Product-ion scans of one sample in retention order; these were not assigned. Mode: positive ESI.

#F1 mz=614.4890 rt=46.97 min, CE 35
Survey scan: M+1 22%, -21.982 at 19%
596.4896: 54;
595.4504: 100;
540.4945: 14;
539.3845: 26;
522.4479: 24;
521.4032: 51;
503.3193: 20;
489.4788: 10;
337.3171: 12;
335.2354: 11

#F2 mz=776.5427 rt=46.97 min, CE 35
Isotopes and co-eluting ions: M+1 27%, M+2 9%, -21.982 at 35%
758.4837: 40;
740.6114: 59;
739.8514: 38;
614.5632: 82;
613.4454: 66;
502.8464: 56;
488.3311: 100;
428.9306: 42;
354.9472: 26;
281.0618: 49

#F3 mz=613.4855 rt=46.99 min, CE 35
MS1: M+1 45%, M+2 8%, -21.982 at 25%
595.3913: 100;
577.5483: 10;
557.4086: 9;
539.5551: 25;
521.4445: 44;
517.4660: 7;
503.4008: 20;
489.3331: 10;
337.2791: 10;
335.3756: 14

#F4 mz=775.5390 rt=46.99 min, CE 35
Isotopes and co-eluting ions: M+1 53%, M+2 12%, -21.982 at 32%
757.3442: 55;
739.4207: 21;
721.4514: 20;
703.5703: 8;
701.8535: 4;
697.2947: 8;
613.5161: 100;
611.5663: 7;
405.1886: 5;
351.3177: 5

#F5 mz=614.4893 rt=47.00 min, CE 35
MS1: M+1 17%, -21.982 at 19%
596.4692: 46;
595.4150: 100;
540.5008: 10;
539.4404: 33;
529.3421: 11;
522.4014: 21;
521.4155: 52;
503.3985: 20;
337.3611: 10;
335.2504: 12

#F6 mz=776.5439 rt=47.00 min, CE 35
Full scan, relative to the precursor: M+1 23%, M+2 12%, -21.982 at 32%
757.5292: 41;
740.7768: 44;
739.9343: 50;
614.5200: 61;
613.3994: 66;
502.8596: 66;
488.2213: 100;
444.9573: 40;
429.0405: 46;
281.0923: 70

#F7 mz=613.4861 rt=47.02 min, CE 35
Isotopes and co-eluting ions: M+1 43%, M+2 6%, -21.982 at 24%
595.3689: 100;
577.5316: 12;
557.3264: 11;
543.3660: 9;
539.5300: 25;
521.3939: 44;
503.3712: 24;
489.4876: 11;
337.2923: 10;
335.3226: 10

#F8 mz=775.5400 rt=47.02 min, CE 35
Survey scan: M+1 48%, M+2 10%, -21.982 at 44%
758.3909: 5;
757.2697: 45;
739.5385: 28;
721.4340: 16;
703.4694: 9;
697.3657: 10;
633.4642: 5;
613.4410: 100;
405.2264: 5;
335.3123: 7

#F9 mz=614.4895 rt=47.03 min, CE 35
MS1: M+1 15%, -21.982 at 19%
596.5049: 47;
595.4263: 100;
557.5020: 10;
540.4468: 17;
539.4202: 31;
522.3996: 21;
521.4232: 45;
503.3402: 22;
337.3468: 11;
333.1973: 10

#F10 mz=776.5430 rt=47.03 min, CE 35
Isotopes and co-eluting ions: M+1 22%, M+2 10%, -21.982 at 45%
758.4630: 21;
740.6243: 60;
614.5922: 59;
613.5352: 72;
502.8433: 48;
488.3017: 100;
445.0294: 22;
429.0271: 19;
370.9141: 26;
280.9961: 37

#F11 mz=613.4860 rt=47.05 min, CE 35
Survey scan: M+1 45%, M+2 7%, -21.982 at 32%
595.3880: 100;
577.5025: 8;
557.4531: 9;
539.4084: 24;
521.4050: 42;
517.3729: 8;
503.3819: 21;
489.2801: 9;
448.3315: 8;
337.3047: 11

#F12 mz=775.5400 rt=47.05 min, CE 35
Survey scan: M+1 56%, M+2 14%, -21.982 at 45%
757.2730: 40;
739.4105: 17;
721.5724: 19;
703.3598: 5;
697.3966: 8;
613.5843: 100;
595.5231: 7;
497.5150: 7;
486.5085: 8;
405.1968: 13

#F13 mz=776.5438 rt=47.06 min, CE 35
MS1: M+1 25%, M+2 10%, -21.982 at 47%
758.3893: 23;
740.6968: 41;
739.9620: 56;
614.6046: 35;
613.4758: 62;
502.9271: 41;
488.2726: 100;
428.9783: 32;
370.9614: 33;
281.1049: 51

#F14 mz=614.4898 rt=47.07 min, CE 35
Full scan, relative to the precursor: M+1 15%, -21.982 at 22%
596.5125: 44;
595.4752: 100;
540.5472: 11;
539.4661: 28;
522.5117: 21;
521.4594: 52;
503.4029: 26;
489.3376: 9;
337.3911: 12;
335.3435: 11

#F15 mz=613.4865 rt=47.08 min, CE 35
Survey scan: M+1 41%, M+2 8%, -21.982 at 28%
595.4698: 100;
557.5179: 9;
543.3460: 10;
539.4953: 21;
521.4611: 54;
517.4452: 8;
503.4761: 27;
489.4430: 14;
475.4518: 8;
335.2557: 12

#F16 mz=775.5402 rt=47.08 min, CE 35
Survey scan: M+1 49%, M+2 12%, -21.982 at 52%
757.3167: 55;
739.4971: 26;
721.4592: 11;
701.9096: 7;
697.6155: 10;
696.9574: 5;
637.5344: 6;
613.5419: 100;
405.1841: 8;
335.2554: 7

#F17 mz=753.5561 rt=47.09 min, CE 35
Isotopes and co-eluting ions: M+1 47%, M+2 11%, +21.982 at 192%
736.4031: 24;
735.3551: 100;
717.4114: 35;
699.3634: 27;
675.3732: 31;
657.1680: 21;
611.9382: 17;
551.5314: 19;
485.0981: 37;
405.2369: 38

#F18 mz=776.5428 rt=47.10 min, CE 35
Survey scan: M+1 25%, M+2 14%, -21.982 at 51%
758.3873: 26;
740.3204: 100;
614.5127: 45;
613.4661: 51;
502.7337: 90;
488.4217: 78;
444.9152: 39;
429.0001: 35;
370.9064: 34;
281.1869: 97

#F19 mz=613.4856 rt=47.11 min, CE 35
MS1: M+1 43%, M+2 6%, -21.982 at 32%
595.5305: 100;
557.4472: 10;
543.4996: 10;
539.4838: 27;
521.4141: 45;
503.3881: 20;
489.3927: 8;
448.1298: 8;
337.2906: 13;
335.3613: 10

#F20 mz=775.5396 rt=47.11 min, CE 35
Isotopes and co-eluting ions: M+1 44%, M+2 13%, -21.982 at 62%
757.4162: 45;
739.3563: 30;
721.5278: 16;
703.6750: 8;
701.7245: 6;
697.5754: 7;
679.5648: 8;
613.5214: 100;
611.3651: 7;
405.1702: 6

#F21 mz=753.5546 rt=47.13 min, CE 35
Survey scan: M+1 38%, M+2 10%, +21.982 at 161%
735.7256: 100;
735.0969: 61;
717.3564: 55;
699.3711: 20;
649.0366: 18;
641.5284: 22;
591.2524: 34;
553.1537: 24;
484.8788: 21;
479.2909: 17

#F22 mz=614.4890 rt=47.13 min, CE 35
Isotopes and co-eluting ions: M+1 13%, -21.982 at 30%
596.4476: 44;
595.4481: 100;
543.3459: 10;
539.4472: 25;
522.4662: 20;
521.4109: 50;
503.4099: 21;
489.3410: 10;
337.3915: 9;
335.2870: 10

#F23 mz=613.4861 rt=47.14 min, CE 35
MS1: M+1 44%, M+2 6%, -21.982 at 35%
595.4714: 100;
577.4747: 8;
557.4657: 8;
543.4752: 7;
539.5096: 23;
521.4909: 41;
503.3900: 21;
489.4799: 8;
337.3756: 11;
335.3184: 11

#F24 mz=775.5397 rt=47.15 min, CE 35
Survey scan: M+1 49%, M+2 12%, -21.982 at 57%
758.7349: 8;
757.3533: 62;
739.5015: 34;
721.5857: 23;
701.6729: 9;
697.4409: 8;
686.1212: 7;
613.5900: 100;
612.9745: 11;
335.3151: 13

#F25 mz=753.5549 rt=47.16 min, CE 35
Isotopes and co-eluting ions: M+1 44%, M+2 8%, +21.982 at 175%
735.6358: 79;
734.9328: 100;
717.2097: 46;
675.5336: 28;
609.5327: 20;
553.5157: 30;
497.4289: 24;
479.5524: 28;
405.1431: 22;
313.2557: 33

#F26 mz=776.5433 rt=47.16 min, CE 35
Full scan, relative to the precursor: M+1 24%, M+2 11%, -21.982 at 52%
758.3658: 38;
740.2841: 81;
614.5326: 51;
613.4406: 61;
502.7414: 60;
488.2476: 100;
445.0916: 34;
429.0200: 46;
355.0168: 32;
280.9820: 71

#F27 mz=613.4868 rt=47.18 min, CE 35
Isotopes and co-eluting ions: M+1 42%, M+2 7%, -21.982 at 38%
595.4523: 100;
577.5045: 8;
539.5507: 19;
529.4439: 7;
521.4382: 42;
503.3771: 21;
489.4505: 12;
448.2639: 10;
337.3906: 7;
335.2279: 13

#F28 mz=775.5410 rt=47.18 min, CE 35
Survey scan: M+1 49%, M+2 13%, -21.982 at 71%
757.4075: 61;
739.4429: 23;
721.5638: 19;
703.7838: 6;
701.9298: 7;
613.5551: 100;
612.8837: 6;
553.8493: 5;
364.2769: 6;
335.2571: 5

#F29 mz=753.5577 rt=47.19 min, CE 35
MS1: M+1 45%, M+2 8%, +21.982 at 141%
735.4103: 100;
734.5953: 27;
717.2570: 20;
699.5678: 14;
675.2969: 15;
657.5121: 21;
612.0579: 14;
553.4099: 22;
485.2435: 14;
479.0534: 14

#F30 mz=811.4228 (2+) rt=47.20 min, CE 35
1165.5020: 10;
1164.4999: 17;
1065.6062: 8;
793.2447: 9;
788.0999: 19;
737.4802: 20;
736.5729: 100;
722.6333: 13;
680.0701: 52;
666.1000: 13

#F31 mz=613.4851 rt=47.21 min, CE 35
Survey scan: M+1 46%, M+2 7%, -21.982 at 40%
595.3946: 100;
543.4388: 7;
539.4294: 25;
521.4756: 45;
503.3719: 17;
489.3426: 8;
448.1863: 12;
337.2320: 10;
335.2874: 8;
333.4069: 8

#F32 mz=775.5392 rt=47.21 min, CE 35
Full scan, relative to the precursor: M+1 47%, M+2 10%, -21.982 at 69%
757.4233: 61;
739.4535: 20;
721.4385: 13;
703.6241: 6;
701.7570: 14;
697.2219: 9;
679.4798: 5;
655.5145: 6;
613.4873: 100;
461.2082: 5

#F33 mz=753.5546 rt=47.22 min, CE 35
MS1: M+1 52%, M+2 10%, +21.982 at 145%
735.2805: 91;
717.7161: 34;
675.3391: 25;
609.1949: 23;
589.4683: 29;
553.4175: 100;
497.3140: 28;
478.2040: 22;
477.2955: 37;
313.3710: 31

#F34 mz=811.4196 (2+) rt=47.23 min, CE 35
1165.6008: 9;
1164.5520: 15;
1065.5256: 8;
788.5789: 10;
787.8684: 8;
737.4670: 15;
736.6069: 100;
722.5914: 12;
680.9622: 10;
680.0029: 39

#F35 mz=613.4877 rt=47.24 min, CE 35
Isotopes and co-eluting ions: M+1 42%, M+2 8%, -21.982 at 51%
595.4133: 100;
557.5202: 12;
539.4938: 29;
529.4269: 9;
521.4684: 47;
503.3721: 21;
489.2974: 11;
448.3630: 9;
337.2728: 10;
335.2468: 10

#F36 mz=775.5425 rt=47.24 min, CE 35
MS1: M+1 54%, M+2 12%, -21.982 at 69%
757.3301: 80;
739.4115: 38;
721.3917: 19;
703.5760: 11;
697.3619: 15;
645.3535: 9;
613.4522: 100;
595.4648: 8;
553.9421: 9;
335.4161: 8

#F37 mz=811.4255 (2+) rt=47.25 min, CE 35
1165.5759: 10;
1164.5209: 16;
793.2927: 8;
788.1407: 17;
737.4535: 22;
736.6035: 100;
722.6488: 14;
680.4802: 29;
679.8320: 26;
665.8411: 8

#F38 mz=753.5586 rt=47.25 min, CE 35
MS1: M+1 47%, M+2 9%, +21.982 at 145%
739.3487: 28;
735.2523: 100;
717.3658: 35;
699.2414: 17;
675.4566: 36;
670.2844: 22;
553.6124: 57;
485.1644: 23;
477.4177: 38;
241.2930: 18

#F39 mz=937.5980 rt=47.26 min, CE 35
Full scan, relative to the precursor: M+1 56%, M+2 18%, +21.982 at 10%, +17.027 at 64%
775.5624: 7;
682.4678: 8;
681.3919: 100;
659.4503: 51;
519.3057: 9;
497.3100: 5

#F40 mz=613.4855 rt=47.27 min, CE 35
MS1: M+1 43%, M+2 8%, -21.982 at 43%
595.4705: 100;
557.4256: 10;
543.4845: 7;
539.4229: 34;
521.3884: 46;
503.4086: 19;
489.4271: 12;
448.2686: 15;
337.2805: 8;
335.2984: 9

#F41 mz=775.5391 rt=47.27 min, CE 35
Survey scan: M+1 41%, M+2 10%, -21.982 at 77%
757.3409: 50;
756.1516: 6;
739.4124: 34;
721.5687: 15;
701.9577: 7;
661.4044: 6;
618.9417: 6;
613.5526: 100;
469.3541: 9;
443.1671: 8

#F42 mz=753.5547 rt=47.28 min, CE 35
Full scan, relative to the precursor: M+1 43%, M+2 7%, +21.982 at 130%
735.2975: 100;
725.4965: 20;
717.5639: 33;
681.4783: 14;
675.5356: 17;
559.9376: 22;
553.3157: 84;
479.3402: 16;
477.3213: 27;
313.2946: 16

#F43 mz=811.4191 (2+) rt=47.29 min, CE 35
1165.4955: 16;
1164.5229: 26;
793.3970: 17;
788.1373: 28;
737.0288: 100;
736.3298: 82;
722.6762: 19;
680.6261: 57;
679.8279: 37;
666.1292: 18

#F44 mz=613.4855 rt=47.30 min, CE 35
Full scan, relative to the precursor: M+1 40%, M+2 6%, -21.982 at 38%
595.4044: 100;
543.4798: 11;
539.4926: 23;
521.4904: 42;
517.4094: 9;
503.4582: 28;
489.4139: 10;
448.3289: 15;
337.3652: 9;
335.4080: 13

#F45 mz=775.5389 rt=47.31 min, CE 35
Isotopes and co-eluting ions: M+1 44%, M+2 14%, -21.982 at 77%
757.4086: 61;
756.7850: 13;
739.4146: 23;
697.3710: 8;
613.5245: 100;
605.3325: 7;
595.4331: 10;
497.1937: 8;
487.1582: 12;
405.4053: 14

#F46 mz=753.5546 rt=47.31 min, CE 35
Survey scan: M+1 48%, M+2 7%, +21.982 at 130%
735.3934: 100;
720.5661: 16;
699.5336: 17;
657.4789: 11;
641.1325: 12;
573.7150: 17;
553.4594: 58;
497.2871: 17;
423.4346: 11;
313.2206: 27

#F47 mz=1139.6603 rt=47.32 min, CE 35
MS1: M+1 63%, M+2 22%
1121.5747: 38;
1082.6276: 8;
1081.5983: 100;
1010.5703: 4

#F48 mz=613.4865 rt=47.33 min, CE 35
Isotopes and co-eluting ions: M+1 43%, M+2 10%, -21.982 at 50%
595.4339: 100;
577.4346: 8;
539.4776: 24;
521.4556: 41;
503.4570: 22;
489.3097: 16;
448.2515: 16;
337.3411: 11;
335.3633: 11;
333.3093: 8

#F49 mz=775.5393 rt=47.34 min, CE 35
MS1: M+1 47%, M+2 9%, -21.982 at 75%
757.3310: 84;
743.3790: 9;
739.3630: 19;
721.3994: 24;
701.9577: 9;
697.5579: 9;
661.4581: 10;
613.5461: 100;
611.5660: 11;
469.7068: 9

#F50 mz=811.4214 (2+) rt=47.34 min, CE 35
1165.5513: 10;
1164.5372: 15;
788.6091: 12;
787.8683: 11;
737.4667: 17;
736.5739: 100;
722.6630: 13;
681.0148: 11;
680.0761: 51;
666.1098: 15

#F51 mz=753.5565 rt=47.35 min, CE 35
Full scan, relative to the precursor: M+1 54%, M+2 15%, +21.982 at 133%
735.2946: 65;
721.3253: 12;
717.4474: 28;
699.3673: 23;
553.5267: 100;
501.1036: 15;
484.7856: 10;
479.1502: 11;
477.3275: 13;
405.3168: 16

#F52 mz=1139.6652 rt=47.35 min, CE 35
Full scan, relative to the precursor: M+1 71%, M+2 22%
1121.5942: 41;
1082.6475: 10;
1081.6042: 100;
1010.5865: 4

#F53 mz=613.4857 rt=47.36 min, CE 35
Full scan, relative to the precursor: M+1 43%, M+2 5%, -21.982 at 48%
595.4385: 100;
577.4990: 9;
539.4846: 26;
529.4412: 9;
521.4390: 37;
503.3641: 19;
489.4955: 11;
448.3109: 18;
337.2786: 9;
335.3257: 9

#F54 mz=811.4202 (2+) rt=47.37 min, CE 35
1165.5419: 17;
1164.5637: 28;
801.8013: 13;
788.1785: 34;
737.0134: 100;
736.3083: 92;
722.6156: 20;
680.4116: 38;
679.7708: 45;
666.1007: 20

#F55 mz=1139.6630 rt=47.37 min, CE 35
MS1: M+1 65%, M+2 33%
1121.5891: 41;
1082.7075: 9;
1081.5762: 100;
1010.5732: 5

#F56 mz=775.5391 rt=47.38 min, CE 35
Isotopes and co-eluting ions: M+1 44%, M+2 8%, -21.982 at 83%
758.3575: 9;
757.4616: 47;
756.8032: 25;
739.3458: 12;
721.4341: 10;
703.4822: 8;
701.9246: 18;
697.5693: 8;
613.4917: 100;
545.8487: 9

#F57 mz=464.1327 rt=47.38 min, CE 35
446.2112: 45;
445.2599: 41;
227.0867: 14;
211.0260: 29;
209.1420: 96;
208.0108: 31;
206.9263: 12;
194.9675: 100;
194.1214: 46;
193.0319: 28

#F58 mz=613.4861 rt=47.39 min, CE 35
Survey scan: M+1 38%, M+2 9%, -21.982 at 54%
595.5478: 100;
557.3845: 10;
539.4482: 26;
529.5005: 11;
521.5084: 47;
503.4372: 17;
489.4018: 14;
448.2887: 15;
337.3197: 11;
335.3908: 14

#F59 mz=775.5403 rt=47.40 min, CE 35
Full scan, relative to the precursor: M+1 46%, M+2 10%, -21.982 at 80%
757.3436: 44;
756.6572: 18;
743.1257: 12;
739.4844: 21;
721.4950: 22;
703.4095: 11;
702.1164: 10;
613.4376: 100;
572.6201: 9;
517.5787: 10

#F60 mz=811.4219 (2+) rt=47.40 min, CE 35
1165.5762: 9;
1164.5383: 18;
793.5425: 8;
788.1177: 16;
737.4861: 19;
736.5525: 100;
722.6605: 12;
681.0361: 11;
680.0599: 47;
665.8765: 8

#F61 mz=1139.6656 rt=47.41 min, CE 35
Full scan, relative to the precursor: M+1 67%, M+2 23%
1121.5872: 40;
1082.6976: 9;
1081.5262: 100;
1010.5369: 4

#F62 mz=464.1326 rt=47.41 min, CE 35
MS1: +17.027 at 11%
449.0959: 21;
446.2060: 20;
445.2675: 55;
212.8992: 17;
210.9043: 16;
209.0413: 98;
208.0956: 32;
195.1198: 100;
193.1759: 26;
151.0241: 14

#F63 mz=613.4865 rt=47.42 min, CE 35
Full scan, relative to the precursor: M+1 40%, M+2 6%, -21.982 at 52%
595.5071: 100;
577.4385: 8;
539.4557: 28;
529.4536: 8;
521.4393: 37;
503.4879: 20;
489.3406: 8;
448.3035: 18;
337.2213: 7;
335.2941: 12

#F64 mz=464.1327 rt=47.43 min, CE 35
446.3232: 18;
445.4032: 33;
437.3017: 28;
404.2295: 18;
209.1313: 100;
208.0771: 39;
195.0010: 94;
194.1211: 46;
193.1203: 56;
151.1808: 19

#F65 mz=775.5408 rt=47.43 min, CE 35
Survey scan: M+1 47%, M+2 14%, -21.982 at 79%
757.2983: 59;
739.4180: 31;
729.3546: 13;
721.6033: 10;
679.3480: 11;
661.1378: 24;
613.4299: 100;
574.9453: 10;
531.3518: 12;
488.6983: 10

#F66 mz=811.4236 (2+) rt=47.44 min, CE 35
1165.5941: 11;
1164.6045: 19;
793.6089: 9;
788.1353: 21;
737.5276: 19;
736.5478: 100;
722.6746: 12;
680.5112: 32;
679.7938: 29;
666.1008: 13

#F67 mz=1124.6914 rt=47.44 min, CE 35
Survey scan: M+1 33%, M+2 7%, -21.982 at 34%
1106.6389: 28;
1105.6238: 10;
1067.6941: 6;
1066.6034: 100;
1065.6191: 51;
995.6915: 7;
994.5901: 5

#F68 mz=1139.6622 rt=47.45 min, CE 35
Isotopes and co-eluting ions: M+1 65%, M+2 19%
1121.6049: 40;
1082.6348: 10;
1081.5983: 100;
1010.5385: 4

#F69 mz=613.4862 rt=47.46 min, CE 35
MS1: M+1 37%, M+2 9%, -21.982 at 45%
595.4474: 100;
577.4106: 11;
557.3673: 9;
539.5330: 27;
521.5161: 45;
503.3410: 22;
489.4467: 13;
448.3499: 22;
337.2821: 10;
335.3344: 9

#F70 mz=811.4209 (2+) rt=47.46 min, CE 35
1165.5237: 18;
1164.5518: 28;
801.7242: 14;
788.0862: 33;
737.0200: 92;
736.3873: 100;
722.6262: 20;
680.5054: 50;
679.7985: 44;
666.1097: 19

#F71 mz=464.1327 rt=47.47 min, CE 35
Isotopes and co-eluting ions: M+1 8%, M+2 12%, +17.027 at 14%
446.0895: 14;
445.3044: 33;
227.0758: 13;
211.0191: 19;
210.0063: 11;
209.0836: 53;
195.1053: 100;
194.1098: 20;
193.1759: 14;
192.1526: 17

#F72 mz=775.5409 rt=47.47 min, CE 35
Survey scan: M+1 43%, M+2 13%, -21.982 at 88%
757.4467: 75;
739.3622: 21;
721.6120: 17;
701.8428: 15;
679.3325: 14;
661.3282: 33;
645.4106: 17;
635.3297: 14;
613.5720: 100;
503.3802: 15

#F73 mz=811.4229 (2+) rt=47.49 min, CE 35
1165.5941: 12;
1164.5062: 21;
793.2659: 13;
788.1174: 22;
737.0329: 69;
736.3702: 100;
722.6304: 21;
681.0347: 14;
680.0629: 67;
666.0507: 15

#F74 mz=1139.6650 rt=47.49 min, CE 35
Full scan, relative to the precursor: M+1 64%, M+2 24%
1121.6151: 39;
1082.6432: 7;
1081.5917: 100

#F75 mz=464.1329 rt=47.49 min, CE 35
446.3780: 12;
445.3327: 25;
211.1174: 12;
209.9977: 17;
209.0705: 48;
208.1081: 17;
207.0819: 17;
195.0485: 100;
193.9905: 24;
192.9741: 43

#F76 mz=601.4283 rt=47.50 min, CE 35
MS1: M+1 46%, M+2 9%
583.3906: 100;
582.6523: 25;
565.4293: 11;
509.3599: 41;
508.2964: 8;
491.3086: 30;
393.2305: 19;
375.2804: 9;
301.2962: 11;
221.1623: 35

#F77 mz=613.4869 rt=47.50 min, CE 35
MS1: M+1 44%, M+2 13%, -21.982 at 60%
595.4304: 100;
557.5069: 11;
539.3929: 24;
521.4263: 38;
517.5106: 7;
503.4834: 18;
489.2466: 11;
448.1176: 25;
337.3832: 8;
335.2530: 8

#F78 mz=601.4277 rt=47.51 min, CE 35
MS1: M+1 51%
583.3313: 100;
565.3961: 9;
509.3567: 35;
491.3732: 26;
421.2891: 6;
393.3923: 13;
375.4034: 6;
301.3173: 6;
287.2851: 6;
221.1956: 29

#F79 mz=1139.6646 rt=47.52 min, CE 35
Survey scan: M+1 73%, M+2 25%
1121.5569: 40;
1082.6312: 8;
1081.6154: 100;
1010.5441: 5

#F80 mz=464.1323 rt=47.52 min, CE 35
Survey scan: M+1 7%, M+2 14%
446.4275: 18;
445.3498: 62;
350.1376: 10;
210.9400: 12;
209.0800: 66;
208.2384: 25;
195.0004: 100;
194.0781: 42;
169.2213: 10;
151.1831: 13

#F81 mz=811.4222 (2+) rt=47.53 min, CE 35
1221.5573: 7;
1165.5114: 10;
1164.5656: 16;
793.1255: 7;
788.2103: 18;
737.5397: 16;
736.6100: 100;
722.5567: 9;
681.0219: 10;
680.1202: 47

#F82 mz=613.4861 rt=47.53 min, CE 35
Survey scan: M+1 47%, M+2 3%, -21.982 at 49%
595.4443: 100;
557.4111: 10;
539.4338: 27;
529.4676: 8;
521.4557: 42;
503.4462: 19;
489.3843: 8;
448.2150: 33;
337.4047: 9;
335.2184: 8

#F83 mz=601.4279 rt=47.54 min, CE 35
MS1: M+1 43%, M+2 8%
583.3209: 100;
565.4266: 9;
509.4399: 36;
491.2975: 21;
393.3674: 12;
375.3712: 7;
301.3127: 7;
287.2237: 6;
221.0757: 30;
209.1499: 5

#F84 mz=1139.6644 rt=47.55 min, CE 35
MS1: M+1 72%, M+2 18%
1121.5898: 40;
1082.5948: 8;
1081.5964: 100;
1010.5850: 5

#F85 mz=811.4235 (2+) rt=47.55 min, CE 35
1165.5806: 9;
1164.5660: 15;
801.7134: 7;
788.1249: 16;
737.5750: 17;
736.6100: 100;
722.6561: 11;
681.0674: 7;
680.0680: 46;
666.1028: 12

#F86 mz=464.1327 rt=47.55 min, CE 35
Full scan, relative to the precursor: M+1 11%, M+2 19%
446.4582: 22;
445.5427: 23;
209.1470: 77;
208.0587: 14;
207.0184: 18;
197.1263: 8;
195.0644: 100;
194.0899: 22;
193.0526: 24;
192.1941: 14

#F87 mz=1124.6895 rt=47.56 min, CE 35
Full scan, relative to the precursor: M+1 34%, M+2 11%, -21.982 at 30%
1106.6407: 22;
1105.6890: 18;
1096.6256: 4;
1067.7043: 8;
1066.6138: 100;
1065.6028: 69;
995.6927: 6;
994.6062: 5

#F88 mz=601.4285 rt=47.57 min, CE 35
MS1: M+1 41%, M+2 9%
583.2988: 100;
565.4949: 14;
509.4073: 36;
491.3874: 22;
393.2751: 14;
377.2587: 5;
375.2446: 5;
301.2705: 7;
221.1340: 30;
209.2576: 5

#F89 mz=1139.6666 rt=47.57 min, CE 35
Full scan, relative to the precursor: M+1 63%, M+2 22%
1122.5676: 4;
1121.5586: 38;
1082.6421: 11;
1081.5627: 100;
1010.4712: 5

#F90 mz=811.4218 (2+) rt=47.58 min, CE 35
1221.4716: 10;
1165.6011: 16;
1164.5515: 25;
788.1277: 34;
737.0245: 100;
736.3173: 84;
722.6378: 23;
680.5469: 48;
679.8914: 47;
666.1555: 22

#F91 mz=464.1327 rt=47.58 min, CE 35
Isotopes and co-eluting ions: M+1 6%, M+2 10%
445.4181: 44;
431.3066: 21;
427.3232: 17;
270.0833: 14;
209.9552: 18;
209.1063: 89;
208.0416: 37;
195.1420: 100;
194.0697: 50;
193.0907: 21

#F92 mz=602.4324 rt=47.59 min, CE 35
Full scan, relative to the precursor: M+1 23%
584.4131: 41;
583.3952: 100;
565.4068: 15;
510.3624: 12;
509.3229: 39;
491.3658: 24;
393.1907: 20;
287.2022: 8;
221.1525: 31;
209.2450: 8

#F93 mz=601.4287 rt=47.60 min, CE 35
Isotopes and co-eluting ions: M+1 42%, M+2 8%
583.3953: 100;
582.7014: 13;
565.5436: 12;
509.2725: 38;
508.3754: 7;
491.3110: 25;
393.3604: 12;
301.2898: 8;
287.2939: 6;
221.1578: 32

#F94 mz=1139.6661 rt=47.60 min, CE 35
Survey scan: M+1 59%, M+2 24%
1122.7421: 4;
1121.5898: 38;
1082.6265: 9;
1081.5989: 100;
1010.6191: 4

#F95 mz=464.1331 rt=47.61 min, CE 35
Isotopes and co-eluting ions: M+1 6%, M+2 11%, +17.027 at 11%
446.3535: 13;
445.4551: 42;
255.2264: 10;
209.0229: 72;
208.0141: 17;
207.0962: 11;
195.1059: 100;
194.0765: 40;
192.9298: 45;
151.1436: 10

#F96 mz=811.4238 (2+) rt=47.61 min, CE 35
1165.5283: 9;
1164.5323: 17;
788.5706: 12;
787.8002: 9;
737.5480: 15;
736.6055: 100;
723.1025: 7;
681.1043: 9;
680.0961: 48;
666.5477: 7

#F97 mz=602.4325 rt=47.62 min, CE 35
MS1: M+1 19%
584.3600: 37;
583.3745: 100;
565.3792: 13;
510.4708: 11;
509.3605: 38;
491.3252: 20;
393.2861: 21;
301.3292: 8;
221.0903: 30;
209.2212: 8

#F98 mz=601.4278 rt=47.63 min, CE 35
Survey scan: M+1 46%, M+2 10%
583.2742: 100;
565.4197: 16;
509.3629: 36;
508.1237: 7;
491.4186: 26;
393.2628: 14;
375.1833: 6;
301.2487: 7;
287.2150: 6;
221.1706: 30

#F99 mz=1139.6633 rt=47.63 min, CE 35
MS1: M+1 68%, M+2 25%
1121.5806: 39;
1082.6202: 7;
1081.5685: 100;
1010.5659: 5

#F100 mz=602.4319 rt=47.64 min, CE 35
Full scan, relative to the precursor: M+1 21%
584.3602: 42;
583.3509: 100;
565.4283: 10;
510.4487: 14;
509.2963: 34;
491.3762: 21;
393.2096: 20;
301.2056: 8;
287.2976: 7;
221.1314: 28

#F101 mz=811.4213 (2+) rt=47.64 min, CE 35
1165.5544: 21;
1164.5286: 23;
793.5762: 15;
788.0980: 32;
737.0317: 100;
736.3062: 97;
723.1443: 14;
681.0685: 16;
680.0494: 77;
666.0349: 21

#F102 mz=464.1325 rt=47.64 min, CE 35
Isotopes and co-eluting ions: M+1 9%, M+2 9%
446.2993: 15;
445.3607: 53;
211.1836: 15;
209.0628: 100;
208.0658: 32;
196.1813: 16;
195.1276: 69;
194.0287: 25;
193.0775: 41;
152.0675: 10

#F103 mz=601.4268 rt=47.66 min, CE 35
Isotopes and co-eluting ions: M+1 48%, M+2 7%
583.2832: 100;
565.5179: 8;
509.4008: 32;
491.4299: 21;
393.2961: 14;
301.2750: 6;
287.2603: 5;
221.2316: 27;
209.1560: 5;
207.1804: 5

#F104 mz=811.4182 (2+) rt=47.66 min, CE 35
1165.5085: 11;
1164.5325: 14;
793.3540: 9;
788.7004: 11;
787.9119: 11;
737.5203: 21;
736.6099: 100;
723.1098: 8;
680.9908: 10;
680.0820: 50

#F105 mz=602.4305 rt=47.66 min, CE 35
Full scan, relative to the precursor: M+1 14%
584.3836: 48;
583.3779: 100;
565.4139: 17;
510.4230: 10;
509.3135: 34;
491.3462: 22;
393.2062: 19;
301.2649: 7;
221.1510: 31;
209.1474: 6

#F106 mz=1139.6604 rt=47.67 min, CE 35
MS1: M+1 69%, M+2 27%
1121.6034: 37;
1082.6318: 10;
1081.6091: 100;
1010.6675: 4

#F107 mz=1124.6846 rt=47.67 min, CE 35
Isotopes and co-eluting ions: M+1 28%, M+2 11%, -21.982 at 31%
1106.6370: 27;
1105.5803: 9;
1067.6165: 5;
1066.6233: 100;
1065.6396: 43;
1038.7012: 4;
995.5728: 7;
994.5601: 4

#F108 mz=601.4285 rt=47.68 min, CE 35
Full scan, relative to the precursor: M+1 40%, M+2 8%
583.3464: 100;
565.4097: 14;
509.4058: 40;
508.4805: 7;
491.3281: 25;
393.3473: 11;
375.3555: 6;
301.1888: 7;
221.2186: 32;
209.0922: 5

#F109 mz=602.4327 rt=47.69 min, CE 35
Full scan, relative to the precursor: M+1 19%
584.4382: 44;
583.3842: 100;
565.3808: 16;
510.4179: 13;
509.3304: 34;
492.3594: 8;
491.3427: 20;
393.3134: 16;
287.3376: 10;
221.2029: 30

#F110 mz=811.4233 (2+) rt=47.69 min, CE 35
1165.5455: 16;
1164.5271: 28;
793.2491: 16;
788.1452: 32;
737.1009: 97;
736.3626: 100;
722.6621: 22;
680.9807: 16;
680.0598: 86;
665.8249: 13

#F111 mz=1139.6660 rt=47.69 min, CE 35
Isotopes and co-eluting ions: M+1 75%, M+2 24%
1121.5850: 37;
1082.6104: 9;
1081.5625: 100

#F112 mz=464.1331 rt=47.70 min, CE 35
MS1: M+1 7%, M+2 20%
449.0254: 22;
446.2878: 26;
445.2212: 57;
436.3301: 16;
209.0509: 84;
208.0662: 33;
207.0399: 25;
195.0258: 100;
194.0903: 37;
193.2159: 25

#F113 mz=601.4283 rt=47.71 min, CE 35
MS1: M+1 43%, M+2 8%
583.3478: 100;
565.3074: 12;
509.2707: 38;
491.3752: 28;
421.3671: 5;
393.2952: 13;
375.3741: 5;
301.2091: 10;
221.1758: 30;
209.2254: 7

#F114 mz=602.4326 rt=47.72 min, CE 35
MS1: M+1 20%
584.3539: 40;
583.3461: 100;
565.3029: 12;
510.4784: 11;
509.3438: 38;
492.3360: 9;
491.3384: 21;
393.2928: 15;
301.2137: 9;
221.1227: 30

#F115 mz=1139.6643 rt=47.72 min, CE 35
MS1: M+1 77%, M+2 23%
1122.7139: 5;
1121.5674: 36;
1082.6843: 10;
1081.5583: 100

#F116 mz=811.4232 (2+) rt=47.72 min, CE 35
1165.5468: 11;
1164.5586: 14;
801.6898: 9;
788.5612: 11;
737.5665: 15;
736.6002: 100;
722.7006: 10;
680.9218: 7;
680.0679: 50;
665.8355: 8

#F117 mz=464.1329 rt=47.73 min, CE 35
446.4144: 13;
445.4074: 26;
421.0792: 11;
211.0929: 18;
210.1219: 15;
209.1115: 60;
208.0284: 20;
195.0292: 100;
194.0751: 21;
193.0566: 27

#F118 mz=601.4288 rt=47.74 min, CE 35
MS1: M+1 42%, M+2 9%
583.3258: 100;
565.5103: 9;
509.4207: 24;
508.6043: 6;
491.4290: 25;
393.3377: 12;
375.2905: 6;
301.2945: 8;
221.1798: 25;
209.2638: 5

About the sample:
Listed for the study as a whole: Allium tuberosum, Allium fistulosum x Allium tuberosum, Allium fistulosum, blank sample
Mass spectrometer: LTQ-FT (Thermo Fisher Scientific)
This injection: tissue: leaf; organism: Allium fistulosum x Allium tuberosum; cultivar: Nakamidori
Dataset: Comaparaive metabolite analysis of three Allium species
